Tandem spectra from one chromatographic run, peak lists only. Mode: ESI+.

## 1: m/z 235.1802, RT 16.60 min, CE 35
strong (>30%): 86.062
weak (<5%): 87.107

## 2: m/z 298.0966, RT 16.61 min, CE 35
strong (>30%): 136.083
medium (5-30%): 137.045
weak (<5%): 163.095

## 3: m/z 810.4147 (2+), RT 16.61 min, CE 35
strong (>30%): 679.952 736.532 1164.521
medium (5-30%): 666.035 722.740 735.817 787.853 793.171 1065.459 1221.538

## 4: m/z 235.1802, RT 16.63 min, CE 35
strong (>30%): 86.044
medium (5-30%): 87.101

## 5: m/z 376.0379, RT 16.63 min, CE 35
strong (>30%): 307.960
medium (5-30%): 308.906

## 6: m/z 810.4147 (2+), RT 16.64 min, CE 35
strong (>30%): 679.816 680.522 736.583
medium (5-30%): 666.523 722.644 737.522 788.087 1065.382 1164.443 1165.564

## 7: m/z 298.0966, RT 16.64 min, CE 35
strong (>30%): 136.046
medium (5-30%): 163.063

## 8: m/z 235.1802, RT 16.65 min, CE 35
strong (>30%): 86.012
medium (5-30%): 87.060

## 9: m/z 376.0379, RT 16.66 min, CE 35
strong (>30%): 307.984
medium (5-30%): 309.039

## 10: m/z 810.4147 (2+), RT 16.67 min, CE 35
strong (>30%): 679.904 736.564
medium (5-30%): 666.071 680.580 737.602 787.835 788.610 1164.479 1165.558 1221.580

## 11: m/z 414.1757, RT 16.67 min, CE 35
strong (>30%): 379.064
medium (5-30%): 281.148 282.115 396.840
weak (<5%): 396.130

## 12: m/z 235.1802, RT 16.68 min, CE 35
strong (>30%): 86.032
medium (5-30%): 87.088

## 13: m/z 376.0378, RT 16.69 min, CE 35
strong (>30%): 307.978
medium (5-30%): 308.922

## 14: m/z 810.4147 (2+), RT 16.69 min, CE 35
strong (>30%): 680.021 736.338 737.062 1164.487
medium (5-30%): 665.888 723.054 788.099 1065.405 1165.518 1221.630

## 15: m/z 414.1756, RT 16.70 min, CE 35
strong (>30%): 379.026
medium (5-30%): 281.180 282.204 396.688

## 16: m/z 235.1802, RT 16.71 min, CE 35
strong (>30%): 86.025
medium (5-30%): 87.050

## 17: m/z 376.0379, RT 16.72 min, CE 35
strong (>30%): 307.949
weak (<5%): 308.942

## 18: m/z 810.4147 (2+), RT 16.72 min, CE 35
strong (>30%): 680.031 736.307 737.158 1164.507
medium (5-30%): 666.047 722.641 788.056 1065.429 1165.537 1221.539

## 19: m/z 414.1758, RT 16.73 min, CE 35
strong (>30%): 379.008
medium (5-30%): 281.163 282.120 396.850
weak (<5%): 346.017

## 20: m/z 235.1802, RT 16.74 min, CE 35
strong (>30%): 86.030
medium (5-30%): 87.127

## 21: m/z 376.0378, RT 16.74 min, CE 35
strong (>30%): 307.962
weak (<5%): 308.995

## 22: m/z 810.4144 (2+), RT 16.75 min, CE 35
strong (>30%): 679.841 680.560 736.350 737.064
medium (5-30%): 666.056 723.096 788.596 1065.435 1164.532 1165.497

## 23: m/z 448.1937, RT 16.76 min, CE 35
strong (>30%): 259.115 284.154 301.180 406.210 430.229
medium (5-30%): 277.140 302.063 319.188 388.142 431.256

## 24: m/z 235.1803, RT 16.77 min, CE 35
strong (>30%): 86.047
medium (5-30%): 87.070

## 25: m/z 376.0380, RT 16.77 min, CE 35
strong (>30%): 307.949
medium (5-30%): 308.925

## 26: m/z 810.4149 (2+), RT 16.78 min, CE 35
strong (>30%): 679.754 680.563 736.557
medium (5-30%): 665.904 666.666 722.615 737.435 788.099 1164.454 1165.471

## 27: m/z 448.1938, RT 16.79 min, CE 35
strong (>30%): 259.149 284.121 301.155 406.214 430.210
medium (5-30%): 277.131 302.049 319.152 388.264 431.221

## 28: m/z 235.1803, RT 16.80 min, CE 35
strong (>30%): 86.036
medium (5-30%): 87.029

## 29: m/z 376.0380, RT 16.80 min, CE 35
strong (>30%): 307.971
medium (5-30%): 308.892

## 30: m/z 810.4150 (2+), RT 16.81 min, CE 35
strong (>30%): 680.199 736.334 737.045 1164.422
medium (5-30%): 666.058 787.848 788.638 1065.343 1165.532 1221.478

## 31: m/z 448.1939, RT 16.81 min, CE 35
strong (>30%): 259.121 284.219 301.220 406.166 430.203
medium (5-30%): 277.150 302.096 319.149 388.213 431.244

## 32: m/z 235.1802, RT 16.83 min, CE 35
strong (>30%): 86.061
medium (5-30%): 87.093

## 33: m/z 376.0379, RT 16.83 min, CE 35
strong (>30%): 307.987
weak (<5%): 309.016

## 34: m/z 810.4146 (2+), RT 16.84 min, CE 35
strong (>30%): 680.092 736.706
medium (5-30%): 665.812 666.613 722.570 787.771 788.616 1065.472 1164.556 1165.551

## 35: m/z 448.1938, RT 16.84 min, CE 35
strong (>30%): 259.189 284.151 301.201 319.146 406.305 430.252
medium (5-30%): 277.185 302.128 388.175 431.234

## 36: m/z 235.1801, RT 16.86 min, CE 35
strong (>30%): 86.062
medium (5-30%): 87.110

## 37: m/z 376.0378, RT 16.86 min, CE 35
strong (>30%): 307.942
medium (5-30%): 308.987

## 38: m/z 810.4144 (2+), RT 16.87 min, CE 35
strong (>30%): 736.593
medium (5-30%): 665.958 679.747 680.518 722.631 737.502 788.116 1164.465 1165.547 1221.450

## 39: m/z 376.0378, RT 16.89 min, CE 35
strong (>30%): 307.955
weak (<5%): 308.977

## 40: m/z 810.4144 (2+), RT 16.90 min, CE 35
strong (>30%): 679.776 680.500 736.538
medium (5-30%): 666.111 722.615 737.466 787.804 1065.444 1164.476 1165.538

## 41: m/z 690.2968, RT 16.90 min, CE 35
strong (>30%): 329.090 347.064 492.787 510.874
medium (5-30%): 301.156 474.917 509.296 526.494 672.084 672.892

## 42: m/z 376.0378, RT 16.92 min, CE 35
strong (>30%): 307.951
medium (5-30%): 309.000

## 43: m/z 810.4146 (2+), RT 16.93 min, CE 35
strong (>30%): 679.774 680.394 736.392 737.054 1164.490
medium (5-30%): 665.959 722.737 787.862 1065.523 1165.493

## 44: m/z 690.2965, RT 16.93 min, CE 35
strong (>30%): 328.974 347.063 474.816 492.766 510.432 511.047 526.626 673.064
medium (5-30%): 301.167 672.344

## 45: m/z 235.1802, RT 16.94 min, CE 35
strong (>30%): 86.060
medium (5-30%): 87.071

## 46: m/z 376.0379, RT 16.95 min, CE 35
strong (>30%): 307.980
medium (5-30%): 309.041

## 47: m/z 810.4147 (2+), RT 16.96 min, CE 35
strong (>30%): 680.050 736.381 737.014
medium (5-30%): 666.120 681.012 722.364 788.124 1164.482 1165.489 1221.521

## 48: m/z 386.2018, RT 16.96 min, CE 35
strong (>30%): 236.911 258.894 294.864
medium (5-30%): 144.960 162.945 216.910 240.948 276.963
weak (<5%): 126.973

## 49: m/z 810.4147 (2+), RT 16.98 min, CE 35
strong (>30%): 680.006 736.377 737.084 1164.553
medium (5-30%): 666.221 681.011 722.600 788.074 1165.556 1221.676

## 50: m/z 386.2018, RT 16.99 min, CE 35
strong (>30%): 236.872 258.996 295.077
medium (5-30%): 145.014 163.064 216.928 236.172 241.048 258.249 276.850

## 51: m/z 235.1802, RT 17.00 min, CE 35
strong (>30%): 86.047
medium (5-30%): 87.113

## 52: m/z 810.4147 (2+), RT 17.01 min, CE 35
strong (>30%): 679.788 680.498 736.613
medium (5-30%): 665.832 722.593 737.461 788.155 1164.503 1165.570 1221.518

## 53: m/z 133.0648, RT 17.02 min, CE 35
strong (>30%): 104.993
medium (5-30%): 87.056 87.970

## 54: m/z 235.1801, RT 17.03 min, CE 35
strong (>30%): 86.053
weak (<5%): 87.074

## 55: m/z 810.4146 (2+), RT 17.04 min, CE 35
strong (>30%): 679.791 680.599 736.338 737.041 788.190 1164.507
medium (5-30%): 666.574 722.586 1165.456 1221.478

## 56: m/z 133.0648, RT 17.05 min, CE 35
strong (>30%): 105.009
medium (5-30%): 87.058 88.004

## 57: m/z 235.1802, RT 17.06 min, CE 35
strong (>30%): 86.069
medium (5-30%): 87.130

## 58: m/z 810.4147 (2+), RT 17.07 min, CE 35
strong (>30%): 680.012 736.590
medium (5-30%): 666.093 722.586 737.507 788.022 1065.421 1164.533 1165.519 1221.591

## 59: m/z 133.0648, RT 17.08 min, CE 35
strong (>30%): 88.008 105.011
medium (5-30%): 87.021
weak (<5%): 85.955 92.020 115.052

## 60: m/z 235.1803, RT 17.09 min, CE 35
strong (>30%): 86.067
medium (5-30%): 87.145

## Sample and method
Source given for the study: Cucurbita maxima
Mass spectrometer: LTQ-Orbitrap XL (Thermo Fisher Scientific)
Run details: isolate: KDRI2022_SE67_CM0001; treatment: boiled; organism: Cucurbita maxima; tissue: fruit
Study: LC-MS analysis of boiled squash
